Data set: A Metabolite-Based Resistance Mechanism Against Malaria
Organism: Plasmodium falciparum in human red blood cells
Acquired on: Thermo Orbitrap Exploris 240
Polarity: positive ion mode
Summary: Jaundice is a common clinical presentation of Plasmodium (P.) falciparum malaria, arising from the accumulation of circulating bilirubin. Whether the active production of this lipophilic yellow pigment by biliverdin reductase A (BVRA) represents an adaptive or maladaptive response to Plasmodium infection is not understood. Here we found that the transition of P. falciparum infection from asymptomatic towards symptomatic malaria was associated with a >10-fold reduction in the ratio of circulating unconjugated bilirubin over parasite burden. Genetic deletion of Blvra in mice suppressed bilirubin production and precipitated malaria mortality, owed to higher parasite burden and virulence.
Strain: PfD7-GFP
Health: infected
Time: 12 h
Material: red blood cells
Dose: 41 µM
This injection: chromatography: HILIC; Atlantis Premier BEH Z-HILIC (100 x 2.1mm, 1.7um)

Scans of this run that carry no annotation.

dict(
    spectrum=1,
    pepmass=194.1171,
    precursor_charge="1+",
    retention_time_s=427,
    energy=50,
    productMz=np.array([135.0440,194.1177,107.0491,58.0651,183.9850]),
    ab=np.array([100,52,32,31,11])
)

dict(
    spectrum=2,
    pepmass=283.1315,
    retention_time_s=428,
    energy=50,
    productMz=np.array([168.0691,204.2747,73.5017,117.4052,240.7125,96.4828,93.8601]),
    ab=np.array([100,38,34,33,33,32,31])
)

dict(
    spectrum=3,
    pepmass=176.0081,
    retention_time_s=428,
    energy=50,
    productMz=np.array([136.3518,98.7871,78.5483,60.0811,67.5445,54.3632,106.3754,128.5907,133.6533]),
    ab=np.array([100,97,96,95,95,90,88,86,83])
)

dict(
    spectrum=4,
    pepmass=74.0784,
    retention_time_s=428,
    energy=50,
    productMz=np.array([74.0785,46.0650]),
    ab=np.array([100,63])
)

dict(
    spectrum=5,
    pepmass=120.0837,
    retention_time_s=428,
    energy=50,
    productMz=np.array([73.0751,74.0784,120.0837,104.7396,41.4471,43.3382,46.3245]),
    ab=np.array([100,91,44,3,3,3,3])
)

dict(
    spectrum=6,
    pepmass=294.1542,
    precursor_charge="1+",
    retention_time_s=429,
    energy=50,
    productMz=np.array([230.1414,110.3230,76.1828,76.0284,60.0798]),
    ab=np.array([100,98,97,90,81])
)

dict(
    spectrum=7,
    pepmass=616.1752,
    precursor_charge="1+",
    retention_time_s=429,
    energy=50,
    productMz=np.array([616.1758,498.1491,557.1625,497.1413,483.1257,482.1193,468.1019,496.1380,417.9366,404.1142,557.0785,377.3736,96.9004,91.9681]),
    ab=np.array([100,81,80,46,12,8,5,3,2,2,2,2,2,2])
)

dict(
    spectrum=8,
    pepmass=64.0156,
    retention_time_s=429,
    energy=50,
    productMz=np.array([44.5724,40.6519,58.5666,41.8136,45.1758,61.6611,61.3000,40.0555,40.7950,40.2699,55.9851,55.0740,55.9147,41.2974]),
    ab=np.array([100,96,94,93,90,89,88,87,86,86,84,84,83,83])
)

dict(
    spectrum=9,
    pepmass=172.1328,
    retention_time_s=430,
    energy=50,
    productMz=np.array([67.0542,126.1018,109.1009,73.9783]),
    ab=np.array([100,84,57,48])
)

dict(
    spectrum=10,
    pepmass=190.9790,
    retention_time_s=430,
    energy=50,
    productMz=np.array([105.9625,60.1526,47.7573,97.2613,58.7362]),
    ab=np.array([100,84,79,77,77])
)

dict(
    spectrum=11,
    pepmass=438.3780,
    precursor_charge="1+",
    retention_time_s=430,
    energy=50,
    productMz=np.array([129.5379,80.0274,113.6880,92.4752,168.8913,77.5455,91.1627,89.0598]),
    ab=np.array([100,100,92,89,88,86,86,85])
)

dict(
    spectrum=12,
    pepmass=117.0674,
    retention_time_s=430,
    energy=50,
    productMz=np.array([71.0683,70.0651]),
    ab=np.array([100,29])
)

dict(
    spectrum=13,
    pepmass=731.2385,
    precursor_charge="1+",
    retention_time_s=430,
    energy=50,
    productMz=np.array([616.1760,557.1636,498.1519,497.1422,483.1262,94.1235]),
    ab=np.array([100,71,53,38,12,9])
)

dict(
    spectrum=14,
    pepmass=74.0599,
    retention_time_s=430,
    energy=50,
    productMz=np.array([46.0650]),
    ab=np.array([100])
)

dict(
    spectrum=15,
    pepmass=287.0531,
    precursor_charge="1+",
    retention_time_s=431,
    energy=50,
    productMz=np.array([177.0663,70.0652,175.0871,116.0549,75.9621,136.1028,118.1587,81.0702]),
    ab=np.array([100,51,46,46,45,44,43,43])
)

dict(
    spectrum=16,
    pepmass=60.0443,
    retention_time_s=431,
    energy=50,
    productMz=np.array([60.0443,43.0177,42.0338,41.5662]),
    ab=np.array([100,31,2,1])
)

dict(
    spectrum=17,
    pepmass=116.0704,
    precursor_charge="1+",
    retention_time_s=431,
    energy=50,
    productMz=np.array([70.0650,116.0704]),
    ab=np.array([100,38])
)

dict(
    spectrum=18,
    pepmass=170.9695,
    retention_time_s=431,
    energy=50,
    productMz=np.array([72.0445,46.0651,89.0710,162.1396,148.8295]),
    ab=np.array([100,83,59,31,28])
)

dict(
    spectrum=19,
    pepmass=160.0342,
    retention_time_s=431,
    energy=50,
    productMz=np.array([160.0350,88.0759,72.0807,101.0713,58.0654,75.1031]),
    ab=np.array([100,71,61,50,46,44])
)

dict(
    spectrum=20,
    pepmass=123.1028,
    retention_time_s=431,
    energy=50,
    productMz=np.array([76.0941,80.0494,74.0787,106.0291,54.9948,66.9755]),
    ab=np.array([100,53,33,18,11,8])
)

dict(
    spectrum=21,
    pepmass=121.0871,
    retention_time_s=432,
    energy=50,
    productMz=np.array([74.0785,121.0873]),
    ab=np.array([100,35])
)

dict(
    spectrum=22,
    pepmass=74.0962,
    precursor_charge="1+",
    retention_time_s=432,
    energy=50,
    productMz=np.array([74.0963,46.0650]),
    ab=np.array([100,12])
)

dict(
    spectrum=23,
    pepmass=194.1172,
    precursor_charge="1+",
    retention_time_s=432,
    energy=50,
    productMz=np.array([135.0441,194.1173,58.0651,107.0493,57.9355]),
    ab=np.array([100,54,35,23,6])
)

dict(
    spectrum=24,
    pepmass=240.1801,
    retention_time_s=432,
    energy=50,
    productMz=np.array([58.0650,50.9661,126.0786,84.0804]),
    ab=np.array([100,99,93,83])
)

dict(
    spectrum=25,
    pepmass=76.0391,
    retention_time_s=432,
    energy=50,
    productMz=np.array([76.0939]),
    ab=np.array([100])
)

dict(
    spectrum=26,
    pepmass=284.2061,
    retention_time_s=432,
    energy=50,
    productMz=np.array([90.9755,259.5322,124.2553,85.8649,67.0605,130.8057,79.6401,66.6180]),
    ab=np.array([100,99,96,95,95,94,93,91])
)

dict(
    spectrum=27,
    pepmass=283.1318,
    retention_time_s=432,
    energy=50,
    productMz=np.array([89.0595,168.0684,116.7571,96.7940,60.2332,51.0274]),
    ab=np.array([100,97,74,71,68,61])
)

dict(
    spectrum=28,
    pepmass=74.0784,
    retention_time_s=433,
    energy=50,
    productMz=np.array([46.0650]),
    ab=np.array([100])
)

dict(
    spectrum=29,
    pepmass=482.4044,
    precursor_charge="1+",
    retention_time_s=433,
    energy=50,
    productMz=np.array([89.0596,211.1531,264.6237,146.5859,132.7551,91.5073,166.9166]),
    ab=np.array([100,52,46,46,45,45,42])
)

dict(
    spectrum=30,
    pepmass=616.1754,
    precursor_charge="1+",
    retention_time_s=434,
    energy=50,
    productMz=np.array([616.1756,557.1631,498.1501,497.1387,483.1255,482.1203,468.0976,459.1125,175.1033,324.7138,496.1381]),
    ab=np.array([100,68,56,39,13,7,5,3,3,3,3])
)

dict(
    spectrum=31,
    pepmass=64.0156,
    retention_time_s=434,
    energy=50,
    productMz=np.array([58.5867,46.6018,59.7612,55.8405,52.9422]),
    ab=np.array([100,94,92,91,83])
)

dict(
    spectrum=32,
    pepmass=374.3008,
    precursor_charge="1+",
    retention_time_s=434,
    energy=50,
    productMz=np.array([311.4810,58.9165,318.9479]),
    ab=np.array([100,91,87])
)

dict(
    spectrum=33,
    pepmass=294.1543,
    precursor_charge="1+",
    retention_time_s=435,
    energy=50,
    productMz=np.array([94.4782,54.7922,62.8411,69.7615,230.1360,88.9526,95.2217,69.4528,181.4471,102.1318]),
    ab=np.array([100,71,67,66,66,65,63,62,60,59])
)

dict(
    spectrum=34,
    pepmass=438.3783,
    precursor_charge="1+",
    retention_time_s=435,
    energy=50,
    productMz=np.array([74.8294,80.1028,139.1407,218.9615]),
    ab=np.array([100,87,86,80])
)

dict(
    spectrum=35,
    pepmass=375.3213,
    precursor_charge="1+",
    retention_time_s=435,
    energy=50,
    productMz=np.array([132.2934,59.7830,127.0672]),
    ab=np.array([100,98,88])
)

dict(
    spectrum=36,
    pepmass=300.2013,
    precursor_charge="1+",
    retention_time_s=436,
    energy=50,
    productMz=np.array([180.5991,93.2948]),
    ab=np.array([100,94])
)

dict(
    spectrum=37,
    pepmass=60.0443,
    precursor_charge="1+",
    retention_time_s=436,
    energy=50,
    productMz=np.array([60.0443,43.0178,42.0337,49.9885]),
    ab=np.array([100,36,3,1])
)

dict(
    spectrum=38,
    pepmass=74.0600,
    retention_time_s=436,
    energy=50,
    productMz=np.array([46.0650,74.0600]),
    ab=np.array([100,5])
)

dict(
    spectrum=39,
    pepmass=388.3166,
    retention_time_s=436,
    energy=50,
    productMz=np.array([321.0551,112.6385,103.1514,265.0330,55.4816,378.1494,70.6228]),
    ab=np.array([100,96,92,91,91,87,83])
)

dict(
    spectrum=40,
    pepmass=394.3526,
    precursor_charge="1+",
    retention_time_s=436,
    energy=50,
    productMz=np.array([321.7180,81.9604,262.8357,141.1669,78.0503]),
    ab=np.array([100,91,88,84,82])
)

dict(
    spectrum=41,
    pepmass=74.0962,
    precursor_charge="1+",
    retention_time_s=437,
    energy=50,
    productMz=np.array([74.0964,46.0650]),
    ab=np.array([100,11])
)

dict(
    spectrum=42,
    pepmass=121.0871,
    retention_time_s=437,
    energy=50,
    productMz=np.array([74.0784,121.0871,93.0448]),
    ab=np.array([100,25,2])
)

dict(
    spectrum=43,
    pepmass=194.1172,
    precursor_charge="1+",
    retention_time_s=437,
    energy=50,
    productMz=np.array([135.0438,194.1170,58.0650,107.0494,43.9827]),
    ab=np.array([100,67,32,25,7])
)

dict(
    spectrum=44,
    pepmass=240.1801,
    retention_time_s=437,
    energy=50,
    productMz=np.array([64.8961,222.9437,110.0942,174.8058]),
    ab=np.array([100,98,89,87])
)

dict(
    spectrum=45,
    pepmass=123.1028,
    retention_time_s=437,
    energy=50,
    productMz=np.array([76.0941,80.0496,59.0676,65.9695]),
    ab=np.array([100,45,14,14])
)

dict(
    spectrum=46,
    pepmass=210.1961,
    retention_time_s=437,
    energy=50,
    productMz=np.array([139.1227,194.0718,68.1220,81.2890,101.6105,200.5404,54.4113,54.4847]),
    ab=np.array([100,82,78,76,75,70,69,68])
)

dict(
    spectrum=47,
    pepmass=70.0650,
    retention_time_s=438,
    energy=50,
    productMz=np.array([70.0650,42.7410]),
    ab=np.array([100,5])
)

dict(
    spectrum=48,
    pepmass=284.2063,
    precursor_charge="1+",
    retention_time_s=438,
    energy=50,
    productMz=np.array([52.9335,168.8188,101.9775,75.7851,63.1046,64.6206]),
    ab=np.array([100,91,91,86,86,85])
)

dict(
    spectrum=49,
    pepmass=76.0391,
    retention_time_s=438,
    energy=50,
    productMz=np.array([76.0397,50.1516]),
    ab=np.array([100,77])
)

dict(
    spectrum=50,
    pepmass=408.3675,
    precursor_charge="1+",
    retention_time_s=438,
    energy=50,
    productMz=np.array([357.0531,241.0422,150.0865,390.1144,80.0539,234.0366]),
    ab=np.array([100,94,93,82,77,71])
)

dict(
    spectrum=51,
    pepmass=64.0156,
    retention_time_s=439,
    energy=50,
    productMz=np.array([51.9911,52.2716]),
    ab=np.array([100,100])
)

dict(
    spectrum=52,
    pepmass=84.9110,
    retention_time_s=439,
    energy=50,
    productMz=np.array([84.9112,75.4691,71.2805]),
    ab=np.array([100,2,2])
)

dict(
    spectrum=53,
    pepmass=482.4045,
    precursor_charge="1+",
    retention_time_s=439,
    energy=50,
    productMz=np.array([89.0599,72.6886,138.3857,384.5219]),
    ab=np.array([100,83,78,77])
)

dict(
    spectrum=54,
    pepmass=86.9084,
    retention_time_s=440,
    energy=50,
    productMz=np.array([86.9085,40.0496,53.0222]),
    ab=np.array([100,3,3])
)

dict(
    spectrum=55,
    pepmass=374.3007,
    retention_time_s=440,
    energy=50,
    productMz=np.array([108.2731,87.3604,126.2611,82.0676,220.2358,94.6771]),
    ab=np.array([100,92,83,83,82,81])
)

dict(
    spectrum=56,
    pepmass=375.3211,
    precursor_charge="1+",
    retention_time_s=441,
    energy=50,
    productMz=np.array([352.7769,291.1662,71.0313,68.9032]),
    ab=np.array([100,98,89,83])
)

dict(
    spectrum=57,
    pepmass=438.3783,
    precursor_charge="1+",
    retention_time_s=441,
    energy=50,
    productMz=np.array([163.0148,350.9680,237.2240,276.2582]),
    ab=np.array([100,100,100,94])
)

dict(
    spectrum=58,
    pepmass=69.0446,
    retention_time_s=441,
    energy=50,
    productMz=np.array([69.0447,51.3906,57.2434]),
    ab=np.array([100,12,12])
)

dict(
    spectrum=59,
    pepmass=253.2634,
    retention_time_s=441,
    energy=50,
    productMz=np.array([253.2642,190.2444,88.6337,70.5596,115.4944]),
    ab=np.array([100,24,24,23,23])
)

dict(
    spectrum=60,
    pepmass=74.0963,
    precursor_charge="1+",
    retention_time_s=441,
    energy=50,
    productMz=np.array([74.0964,46.0651]),
    ab=np.array([100,10])
)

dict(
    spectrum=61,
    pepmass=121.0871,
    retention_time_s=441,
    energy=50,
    productMz=np.array([74.0785,121.0875,111.9755,58.5229,84.6406,85.3553,113.7908,41.2808,97.2313]),
    ab=np.array([100,25,6,5,5,4,4,4,4])
)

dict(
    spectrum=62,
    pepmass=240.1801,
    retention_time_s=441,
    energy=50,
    productMz=np.array([226.1835,88.0124,105.9053,138.9469]),
    ab=np.array([100,98,87,79])
)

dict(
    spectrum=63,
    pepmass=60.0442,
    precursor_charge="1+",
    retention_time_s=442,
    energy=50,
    productMz=np.array([60.0443,43.0178,42.0336,40.8882]),
    ab=np.array([100,36,3,1])
)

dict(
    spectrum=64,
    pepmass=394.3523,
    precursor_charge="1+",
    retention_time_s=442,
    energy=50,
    productMz=np.array([306.8018,75.3825,52.1706,337.9602,59.5264,93.1977,136.6569,68.2976,70.3153]),
    ab=np.array([100,90,85,84,83,83,82,80,79])
)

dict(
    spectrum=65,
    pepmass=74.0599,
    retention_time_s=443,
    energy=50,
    productMz=np.array([46.0651,74.0599]),
    ab=np.array([100,4])
)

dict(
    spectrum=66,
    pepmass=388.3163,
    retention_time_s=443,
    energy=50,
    productMz=np.array([187.4584,149.9047,123.2627,54.3858]),
    ab=np.array([100,86,83,78])
)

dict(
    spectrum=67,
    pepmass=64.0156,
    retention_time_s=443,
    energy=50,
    productMz=np.array([52.8666,47.4269,43.0415,59.2145,40.5923,40.7189]),
    ab=np.array([100,93,88,85,80,79])
)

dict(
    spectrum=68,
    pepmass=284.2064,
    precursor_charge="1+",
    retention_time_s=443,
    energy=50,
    productMz=np.array([194.3240,76.9378,113.6545,85.6444,225.0681,82.3601]),
    ab=np.array([100,87,87,84,79,79])
)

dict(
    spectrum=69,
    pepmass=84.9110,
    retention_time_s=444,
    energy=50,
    productMz=np.array([84.9111]),
    ab=np.array([100])
)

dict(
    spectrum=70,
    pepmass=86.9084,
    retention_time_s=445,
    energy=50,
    productMz=np.array([86.9085,70.0650,56.1577,75.2549]),
    ab=np.array([100,1,1,1])
)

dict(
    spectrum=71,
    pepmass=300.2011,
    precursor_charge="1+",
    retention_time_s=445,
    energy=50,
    productMz=np.array([111.1376]),
    ab=np.array([100])
)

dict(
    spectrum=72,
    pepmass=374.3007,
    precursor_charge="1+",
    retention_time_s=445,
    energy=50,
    productMz=np.array([125.1915,63.6034,71.0869,75.2073,60.2787]),
    ab=np.array([100,85,82,78,71])
)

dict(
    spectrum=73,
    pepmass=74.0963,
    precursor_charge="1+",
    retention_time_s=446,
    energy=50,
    productMz=np.array([74.0964,46.0650]),
    ab=np.array([100,10])
)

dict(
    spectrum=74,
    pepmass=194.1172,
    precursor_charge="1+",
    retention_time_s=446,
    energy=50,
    productMz=np.array([135.0440,194.1168,58.0650,107.0493,150.8181]),
    ab=np.array([100,59,29,25,5])
)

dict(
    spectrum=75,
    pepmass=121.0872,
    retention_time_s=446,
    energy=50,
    productMz=np.array([74.0784,121.0874,72.1989,78.6973,68.0733,73.1168,89.4138,94.5898]),
    ab=np.array([100,38,5,5,5,5,5,5])
)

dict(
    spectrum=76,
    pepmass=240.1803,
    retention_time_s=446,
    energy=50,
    productMz=np.array([84.0808,94.3615,183.2209,65.2961,52.5807,234.0588,54.2111,52.7905]),
    ab=np.array([100,87,86,80,77,75,75,72])
)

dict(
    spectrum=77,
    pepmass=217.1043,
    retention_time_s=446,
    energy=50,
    productMz=np.array([217.1061,125.9347,128.6705]),
    ab=np.array([100,55,52])
)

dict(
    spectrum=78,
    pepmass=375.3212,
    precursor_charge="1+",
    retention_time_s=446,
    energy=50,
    productMz=np.array([133.2227,254.7989,319.0641,62.3678]),
    ab=np.array([100,93,80,77])
)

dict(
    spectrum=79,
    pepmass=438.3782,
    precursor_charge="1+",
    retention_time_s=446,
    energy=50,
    productMz=np.array([57.0255,96.0762,89.0597,242.7610]),
    ab=np.array([100,99,89,86])
)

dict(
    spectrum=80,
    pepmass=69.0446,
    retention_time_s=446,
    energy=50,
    productMz=np.array([69.0447,55.6482,46.0356]),
    ab=np.array([100,11,11])
)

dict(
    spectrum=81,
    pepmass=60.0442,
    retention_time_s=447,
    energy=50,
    productMz=np.array([60.0443,43.0178,42.0337,54.1512]),
    ab=np.array([100,35,3,1])
)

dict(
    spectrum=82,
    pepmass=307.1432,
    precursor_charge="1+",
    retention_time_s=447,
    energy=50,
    productMz=np.array([68.3279,149.3597,141.6079,72.0909,126.8589,90.1576]),
    ab=np.array([100,95,93,87,82,74])
)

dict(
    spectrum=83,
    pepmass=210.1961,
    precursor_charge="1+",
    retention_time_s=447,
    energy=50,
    productMz=np.array([139.1230,85.6547,157.1458,72.9093,48.5427]),
    ab=np.array([100,96,90,89,85])
)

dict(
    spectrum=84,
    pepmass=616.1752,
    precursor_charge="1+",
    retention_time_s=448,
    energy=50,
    productMz=np.array([616.1758,557.1633,498.1491,497.1416,483.1277,482.1111,368.2403,230.8834,140.9917,179.8589]),
    ab=np.array([100,93,90,46,15,7,7,6,6,5])
)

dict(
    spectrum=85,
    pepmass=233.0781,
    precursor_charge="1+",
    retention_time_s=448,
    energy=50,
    productMz=np.array([66.4229,115.0476,94.9189,174.1526,90.8579,151.2582]),
    ab=np.array([100,93,84,80,78,75])
)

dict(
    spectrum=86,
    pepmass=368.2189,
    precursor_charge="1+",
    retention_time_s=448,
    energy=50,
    productMz=np.array([77.2280,255.3926,286.9840,139.3685]),
    ab=np.array([100,95,95,90])
)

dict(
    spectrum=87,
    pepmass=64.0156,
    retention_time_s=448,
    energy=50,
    productMz=np.array([48.1981,60.0078,61.3294,59.2233]),
    ab=np.array([100,94,93,80])
)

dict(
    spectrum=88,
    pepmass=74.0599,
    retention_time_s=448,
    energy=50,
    productMz=np.array([46.0650,74.0600]),
    ab=np.array([100,5])
)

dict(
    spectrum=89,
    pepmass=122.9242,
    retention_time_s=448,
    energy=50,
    productMz=np.array([76.0943,80.0495,84.1070,101.0380]),
    ab=np.array([100,63,19,18])
)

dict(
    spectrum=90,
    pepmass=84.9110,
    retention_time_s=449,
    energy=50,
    productMz=np.array([84.9111,61.9844,64.1719,50.0380]),
    ab=np.array([100,1,1,1])
)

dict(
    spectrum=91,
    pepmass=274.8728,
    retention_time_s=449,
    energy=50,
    productMz=np.array([122.9245,151.3565,106.8745,82.4725,53.6030]),
    ab=np.array([100,38,36,32,30])
)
